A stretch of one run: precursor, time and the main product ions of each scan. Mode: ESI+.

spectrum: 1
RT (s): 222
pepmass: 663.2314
[93.069, 15]|[95.086, 10]|[121.099, 29]|[122.109, 10]|[128.045, 10]|
[149.094, 100]|[189.165, 13]|[251.123, 13]|[291.045, 10]|[293.131, 11]|
[301.119, 8]|[307.260, 9]|[311.128, 13]|[311.155, 9]|[320.052, 10]|
[334.169, 19]|[336.149, 11]|[353.095, 16]|[361.089, 18]|[381.221, 9]|
[383.238, 9]|[385.049, 10]|[415.213, 9]|[434.126, 9]|[436.298, 10]|
[457.205, 9]|[468.314, 13]|[514.674, 8]
END

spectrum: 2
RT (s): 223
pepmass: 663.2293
[93.076, 6]|[109.026, 8]|[121.101, 42]|[122.103, 12]|[133.067, 7]|
[133.092, 6]|[137.134, 6]|[148.098, 6]|[149.094, 100]|[151.083, 6]|
[203.175, 6]|[210.766, 6]|[217.049, 9]|[245.123, 6]|[257.146, 6]|
[272.053, 7]|[275.876, 6]|[281.124, 6]|[283.134, 6]|[293.065, 8]|
[346.087, 8]|[353.092, 16]|[361.090, 17]|[371.161, 6]|[398.343, 8]|
[401.072, 6]|[494.321, 6]|[654.583, 6]
END

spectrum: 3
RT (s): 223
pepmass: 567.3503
[123.116, 11]|[127.078, 9]|[135.045, 10]|[149.022, 12]|[163.163, 10]|
[167.080, 10]|[185.055, 9]|[185.171, 13]|[195.172, 10]|[199.110, 9]|
[212.161, 10]|[224.105, 16]|[242.107, 24]|[283.263, 15]|[284.145, 10]|
[292.126, 10]|[318.097, 19]|[327.204, 20]|[341.188, 12]|[349.098, 10]|
[355.192, 26]|[394.170, 9]|[446.218, 14]|[454.265, 9]|[465.223, 13]|
[474.255, 9]|[481.224, 12]|[567.349, 100]
END

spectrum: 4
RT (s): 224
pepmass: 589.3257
[111.077, 7]|[121.101, 12]|[124.077, 6]|[132.998, 7]|[133.095, 7]|
[143.109, 7]|[151.107, 7]|[210.145, 7]|[220.142, 6]|[241.118, 9]|
[245.074, 6]|[283.148, 7]|[285.223, 6]|[289.050, 16]|[312.141, 8]|
[312.164, 18]|[320.220, 7]|[321.249, 14]|[329.153, 7]|[343.401, 7]|
[345.085, 6]|[369.148, 9]|[382.167, 7]|[524.416, 7]|[545.226, 6]|
[555.292, 6]|[587.308, 17]|[589.325, 100]
END

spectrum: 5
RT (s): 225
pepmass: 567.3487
[85.028, 16]|[135.115, 11]|[139.112, 8]|[157.093, 14]|[165.164, 18]|
[167.080, 9]|[172.051, 11]|[183.043, 11]|[193.105, 11]|[242.113, 28]|
[249.056, 19]|[249.169, 9]|[281.254, 11]|[283.188, 9]|[283.265, 22]|
[327.200, 27]|[355.203, 11]|[356.201, 9]|[361.087, 9]|[403.148, 9]|
[434.286, 9]|[454.271, 10]|[455.264, 10]|[495.315, 10]|[531.348, 10]|
[564.242, 9]|[565.303, 10]|[567.347, 100]
END

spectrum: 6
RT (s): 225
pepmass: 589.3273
[93.070, 16]|[109.099, 13]|[127.046, 11]|[145.037, 10]|[145.071, 12]|
[147.116, 18]|[175.034, 9]|[176.046, 11]|[187.078, 10]|[207.061, 10]|
[219.178, 9]|[250.019, 10]|[307.256, 11]|[324.204, 10]|[340.253, 10]|
[360.206, 11]|[402.247, 10]|[406.151, 10]|[411.104, 12]|[425.243, 11]|
[448.152, 9]|[455.155, 10]|[489.248, 9]|[491.242, 13]|[556.150, 9]|
[578.233, 9]|[587.309, 12]|[589.324, 100]
END

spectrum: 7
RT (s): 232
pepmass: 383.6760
[107.046, 2]|[138.074, 1]|[158.053, 1]|[165.071, 2]|[177.050, 2]|
[200.092, 2]|[202.109, 2]|[207.065, 2]|[214.135, 1]|[239.097, 2]|
[242.075, 2]|[250.875, 1]|[252.138, 2]|[270.102, 1]|[301.133, 2]|
[312.147, 2]|[326.663, 2]|[341.679, 2]|[354.670, 4]|[360.169, 2]|
[360.671, 2]|[362.671, 2]|[368.671, 4]|[374.672, 11]|[375.089, 1]|
[375.181, 3]|[378.069, 2]|[383.675, 100]
END

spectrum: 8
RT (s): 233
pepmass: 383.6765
[107.053, 1]|[202.084, 1]|[216.122, 1]|[222.058, 1]|[239.121, 1]|
[242.063, 1]|[245.124, 1]|[255.083, 1]|[263.115, 1]|[281.071, 1]|
[298.121, 1]|[313.131, 2]|[318.133, 1]|[325.120, 1]|[332.160, 1]|
[340.865, 1]|[354.671, 4]|[360.178, 1]|[360.671, 1]|[361.830, 1]|
[368.668, 4]|[369.179, 2]|[369.676, 2]|[370.187, 1]|[374.668, 17]|
[375.170, 4]|[382.154, 1]|[383.676, 100]
END

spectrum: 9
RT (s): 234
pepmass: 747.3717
[121.097, 5]|[133.102, 5]|[207.065, 10]|[369.180, 9]|[374.670, 13]|
[376.144, 11]|[383.677, 100]|[384.180, 38]|[384.673, 9]|[389.209, 6]|
[397.148, 7]|[496.216, 9]|[538.284, 6]|[560.323, 7]|[579.283, 8]|
[591.295, 16]|[609.302, 14]|[692.382, 7]|[693.381, 8]|[704.377, 7]|
[720.372, 7]|[721.389, 6]|[722.384, 33]|[723.393, 12]|[732.366, 30]|
[733.375, 13]|[745.340, 5]|[747.366, 34]
END

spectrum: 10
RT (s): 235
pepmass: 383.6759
[130.065, 5]|[181.039, 1]|[208.068, 2]|[211.084, 1]|[225.053, 2]|
[232.092, 2]|[278.118, 2]|[287.125, 2]|[292.148, 1]|[298.150, 1]|
[313.141, 1]|[317.115, 1]|[334.093, 1]|[347.166, 1]|[349.115, 2]|
[352.167, 1]|[354.672, 1]|[360.677, 3]|[361.169, 2]|[365.233, 2]|
[368.659, 3]|[369.174, 2]|[369.672, 4]|[371.165, 1]|[374.668, 12]|
[375.178, 6]|[375.656, 1]|[383.675, 100]
END

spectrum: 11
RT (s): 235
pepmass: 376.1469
[127.038, 6]|[130.064, 22]|[133.106, 3]|[152.073, 3]|[180.101, 3]|
[227.092, 3]|[228.085, 6]|[239.072, 4]|[242.083, 3]|[244.058, 3]|
[261.071, 4]|[268.089, 4]|[280.071, 3]|[292.121, 4]|[293.137, 3]|
[299.045, 5]|[302.198, 3]|[305.100, 3]|[310.102, 4]|[340.130, 4]|
[352.134, 3]|[354.128, 3]|[362.153, 4]|[364.123, 4]|[365.109, 6]|
[368.141, 4]|[374.154, 7]|[376.147, 100]
END

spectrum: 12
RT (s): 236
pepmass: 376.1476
[81.036, 2]|[126.101, 2]|[130.065, 13]|[131.070, 3]|[138.057, 3]|
[143.111, 3]|[170.040, 2]|[181.073, 2]|[232.143, 2]|[234.027, 2]|
[252.090, 2]|[258.004, 2]|[268.100, 3]|[286.940, 2]|[287.118, 3]|
[289.064, 2]|[293.127, 3]|[311.067, 2]|[337.108, 2]|[343.086, 2]|
[350.101, 2]|[359.065, 3]|[362.115, 2]|[362.152, 2]|[362.653, 3]|
[368.123, 2]|[374.159, 5]|[376.147, 100]
END

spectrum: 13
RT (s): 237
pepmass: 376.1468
[130.067, 25]|[131.056, 3]|[131.069, 3]|[154.018, 4]|[155.994, 5]|
[171.063, 5]|[209.083, 5]|[219.059, 5]|[219.197, 4]|[228.052, 5]|
[251.023, 4]|[251.065, 4]|[256.101, 8]|[268.101, 5]|[269.031, 3]|
[276.098, 4]|[278.083, 4]|[284.100, 4]|[307.122, 4]|[312.122, 10]|
[314.110, 3]|[326.100, 5]|[327.136, 5]|[349.132, 4]|[353.152, 3]|
[360.127, 4]|[362.147, 6]|[376.146, 100]
END

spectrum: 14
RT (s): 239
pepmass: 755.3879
[107.085, 12]|[151.074, 8]|[161.134, 8]|[165.091, 100]|[166.092, 13]|
[177.055, 14]|[209.114, 11]|[217.161, 10]|[269.188, 18]|[317.062, 9]|
[333.085, 9]|[345.063, 34]|[346.065, 29]|[347.072, 21]|[414.208, 9]|
[431.239, 9]|[437.245, 9]|[443.131, 24]|[443.208, 10]|[444.137, 38]|
[444.319, 10]|[489.311, 57]|[490.322, 37]|[491.334, 11]|[507.327, 27]|
[507.362, 9]|[674.252, 10]|[731.905, 9]
END

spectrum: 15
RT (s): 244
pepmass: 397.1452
[81.070, 8]|[109.038, 15]|[135.078, 11]|[159.018, 11]|[195.018, 9]|
[199.057, 11]|[201.006, 9]|[207.047, 6]|[223.094, 9]|[259.073, 11]|
[267.982, 6]|[291.112, 7]|[321.174, 9]|[325.125, 21]|[337.166, 9]|
[353.143, 10]|[364.184, 11]|[397.146, 100]
END

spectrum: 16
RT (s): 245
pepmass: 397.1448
[81.030, 6]|[81.073, 10]|[83.077, 7]|[110.974, 8]|[145.044, 4]|
[145.104, 11]|[149.099, 5]|[165.143, 6]|[172.052, 7]|[177.111, 5]|
[178.082, 9]|[190.043, 6]|[221.037, 7]|[241.065, 5]|[244.078, 8]|
[261.104, 9]|[281.124, 9]|[287.180, 5]|[298.151, 7]|[302.941, 8]|
[312.989, 5]|[315.821, 5]|[325.127, 14]|[341.104, 6]|[359.243, 7]|
[362.195, 6]|[395.144, 5]|[397.146, 100]
END

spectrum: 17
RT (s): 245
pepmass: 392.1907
[99.044, 100]|[130.049, 12]|[177.161, 9]|[192.997, 6]|[213.037, 6]|
[213.106, 4]|[248.980, 6]|[254.129, 10]|[256.755, 5]|[301.098, 8]|
[303.141, 8]|[329.017, 9]|[332.963, 7]|[351.080, 17]|[375.174, 16]|
[392.190, 12]
END

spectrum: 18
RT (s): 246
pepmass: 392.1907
[99.045, 100]|[113.064, 9]|[133.079, 13]|[134.860, 6]|[142.078, 8]|
[145.051, 9]|[163.160, 9]|[173.095, 9]|[255.086, 8]|[257.205, 7]|
[259.098, 11]|[259.929, 14]|[261.892, 6]|[270.134, 12]|[301.747, 5]|
[302.697, 7]|[311.142, 5]|[312.110, 8]|[318.120, 10]|[339.119, 10]|
[359.079, 7]|[375.156, 9]|[377.089, 8]
END

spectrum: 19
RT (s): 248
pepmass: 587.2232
[124.079, 7]|[127.039, 13]|[145.052, 7]|[159.118, 100]|[165.120, 6]|
[177.099, 6]|[177.128, 24]|[183.117, 7]|[201.127, 16]|[203.176, 10]|
[251.146, 7]|[256.152, 7]|[267.133, 13]|[339.164, 15]|[371.150, 10]|
[372.203, 6]|[389.161, 15]|[390.157, 13]|[407.168, 18]|[407.490, 7]|
[455.189, 7]|[473.178, 11]|[487.162, 8]|[503.197, 9]|[503.732, 8]|
[505.110, 7]|[509.191, 7]|[584.284, 7]
END

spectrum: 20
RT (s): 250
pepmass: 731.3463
[121.105, 10]|[127.040, 9]|[133.087, 9]|[145.028, 8]|[159.033, 7]|
[203.181, 8]|[207.064, 16]|[233.203, 13]|[258.197, 9]|[277.228, 8]|
[299.145, 7]|[311.137, 8]|[350.255, 8]|[365.228, 7]|[379.989, 7]|
[404.096, 7]|[448.321, 10]|[487.171, 7]|[568.847, 8]|[588.125, 9]|
[593.305, 9]|[649.188, 7]|[663.667, 9]|[712.410, 9]|[728.397, 9]|
[728.812, 9]|[729.320, 20]|[731.343, 100]
END

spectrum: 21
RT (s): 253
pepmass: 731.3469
[119.053, 2]|[119.084, 2]|[120.090, 2]|[173.118, 3]|[175.042, 4]|
[185.036, 2]|[203.049, 2]|[206.046, 2]|[237.183, 2]|[243.149, 2]|
[269.181, 3]|[351.243, 3]|[369.261, 2]|[374.158, 3]|[384.117, 2]|
[430.140, 2]|[457.198, 5]|[471.216, 5]|[487.214, 2]|[490.293, 2]|
[502.221, 2]|[569.284, 6]|[570.290, 6]|[633.275, 2]|[675.263, 2]|
[677.211, 2]|[687.311, 2]|[731.350, 100]
END

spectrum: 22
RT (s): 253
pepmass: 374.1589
[131.000, 10]|[150.033, 20]|[170.061, 16]|[179.063, 10]|[183.061, 11]|
[192.082, 18]|[196.029, 10]|[206.941, 12]|[207.021, 10]|[211.058, 20]|
[212.068, 13]|[221.111, 10]|[233.150, 10]|[244.094, 20]|[252.091, 21]|
[284.134, 21]|[287.122, 11]|[293.136, 20]|[303.108, 13]|[325.123, 100]|
[327.115, 15]|[330.141, 11]|[331.118, 11]|[333.124, 25]|[351.151, 12]|
[354.275, 10]|[365.149, 11]|[374.160, 57]
END

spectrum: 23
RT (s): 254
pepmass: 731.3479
[119.046, 6]|[121.075, 7]|[147.038, 6]|[166.132, 7]|[175.035, 6]|
[177.051, 12]|[219.048, 6]|[221.075, 6]|[247.159, 6]|[257.149, 5]|
[269.171, 8]|[271.099, 5]|[275.196, 7]|[283.233, 5]|[309.094, 6]|
[350.930, 8]|[355.116, 6]|[365.110, 7]|[367.256, 5]|[374.653, 5]|
[436.191, 7]|[556.164, 6]|[569.302, 11]|[570.298, 6]|[715.362, 6]|
[725.285, 5]|[728.341, 5]|[731.344, 100]
END

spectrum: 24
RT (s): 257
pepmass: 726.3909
[133.107, 20]|[135.070, 16]|[179.103, 15]|[193.120, 14]|[195.138, 14]|
[207.064, 17]|[221.081, 29]|[251.157, 19]|[255.155, 35]|[269.173, 100]|
[270.174, 14]|[275.200, 21]|[276.209, 18]|[311.152, 15]|[322.062, 15]|
[333.120, 21]|[349.234, 72]|[350.248, 27]|[365.110, 21]|[365.239, 17]|
[367.245, 37]|[368.263, 24]|[403.282, 14]|[419.124, 15]|[471.217, 21]|
[485.272, 14]|[519.681, 15]|[619.992, 15]
END

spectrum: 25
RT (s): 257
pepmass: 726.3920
[81.067, 12]|[109.100, 21]|[143.081, 12]|[145.049, 12]|[162.104, 12]|
[169.124, 12]|[173.043, 22]|[177.123, 17]|[207.067, 14]|[221.081, 22]|
[229.141, 24]|[255.160, 18]|[269.173, 100]|[347.079, 16]|[349.243, 43]|
[363.227, 15]|[365.262, 16]|[367.250, 61]|[368.248, 27]|[385.140, 18]|
[395.183, 12]|[419.131, 12]|[420.136, 12]|[511.293, 30]|[569.309, 17]|
[590.204, 15]|[619.245, 12]|[723.388, 33]
END

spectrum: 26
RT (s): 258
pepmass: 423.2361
[89.043, 6]|[157.101, 9]|[166.049, 6]|[177.008, 6]|[181.052, 4]|
[187.138, 16]|[189.031, 8]|[195.062, 5]|[196.025, 4]|[203.001, 6]|
[233.173, 5]|[239.159, 6]|[244.092, 4]|[249.072, 6]|[265.136, 5]|
[277.096, 5]|[295.153, 4]|[297.122, 6]|[309.172, 9]|[336.162, 8]|
[345.094, 10]|[345.175, 4]|[364.158, 4]|[369.267, 4]|[394.093, 5]|
[416.165, 4]|[421.186, 9]|[423.236, 100]
END

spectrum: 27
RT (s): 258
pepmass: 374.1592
[164.042, 15]|[165.069, 13]|[191.036, 15]|[199.055, 7]|[203.020, 18]|
[203.163, 10]|[219.122, 9]|[227.104, 11]|[244.094, 16]|[252.086, 13]|
[254.091, 10]|[255.122, 9]|[261.062, 7]|[274.121, 9]|[284.106, 13]|
[285.098, 17]|[293.133, 11]|[298.255, 7]|[305.106, 20]|[305.905, 7]|
[312.945, 9]|[325.123, 100]|[326.123, 15]|[354.661, 7]|[361.184, 21]|
[374.161, 33]
END

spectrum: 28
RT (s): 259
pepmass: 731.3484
[109.027, 9]|[148.088, 8]|[163.030, 10]|[177.066, 8]|[190.072, 9]|
[193.050, 8]|[207.062, 15]|[219.102, 9]|[221.078, 37]|[227.070, 12]|
[242.099, 9]|[261.109, 17]|[264.041, 12]|[320.241, 11]|[347.078, 27]|
[351.261, 11]|[369.120, 19]|[383.133, 17]|[387.134, 9]|[396.279, 13]|
[424.086, 9]|[566.255, 13]|[569.262, 10]|[569.301, 11]|[696.308, 11]|
[727.302, 11]|[729.287, 12]|[731.341, 100]
END

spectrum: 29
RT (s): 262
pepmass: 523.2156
[91.057, 8]|[105.067, 7]|[141.011, 8]|[177.038, 7]|[185.132, 7]|
[189.162, 9]|[195.124, 7]|[221.207, 15]|[223.122, 7]|[231.051, 10]|
[243.064, 22]|[253.032, 8]|[254.146, 9]|[275.167, 12]|[285.134, 7]|
[289.113, 7]|[319.030, 7]|[400.161, 9]|[418.194, 12]|[422.004, 7]|
[439.235, 8]|[476.012, 11]|[498.481, 7]|[505.203, 7]|[506.320, 7]|
[507.498, 10]|[507.986, 7]|[523.220, 100]
END

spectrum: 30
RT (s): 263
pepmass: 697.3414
[134.036, 7]|[167.145, 9]|[175.112, 6]|[178.079, 7]|[195.044, 6]|
[205.039, 8]|[211.128, 12]|[217.080, 9]|[221.075, 7]|[222.079, 7]|
[255.115, 7]|[255.140, 9]|[267.005, 7]|[292.027, 8]|[292.108, 8]|
[312.072, 8]|[369.139, 7]|[435.329, 11]|[469.174, 8]|[469.193, 11]|
[496.304, 13]|[505.162, 9]|[519.126, 8]|[575.246, 7]|[655.330, 7]|
[688.817, 7]|[693.807, 7]|[697.342, 100]
END

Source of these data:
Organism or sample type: Citrus sinensis
MS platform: maXis 4G
Run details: material: leaf; extract: ethanol (100%)
Project: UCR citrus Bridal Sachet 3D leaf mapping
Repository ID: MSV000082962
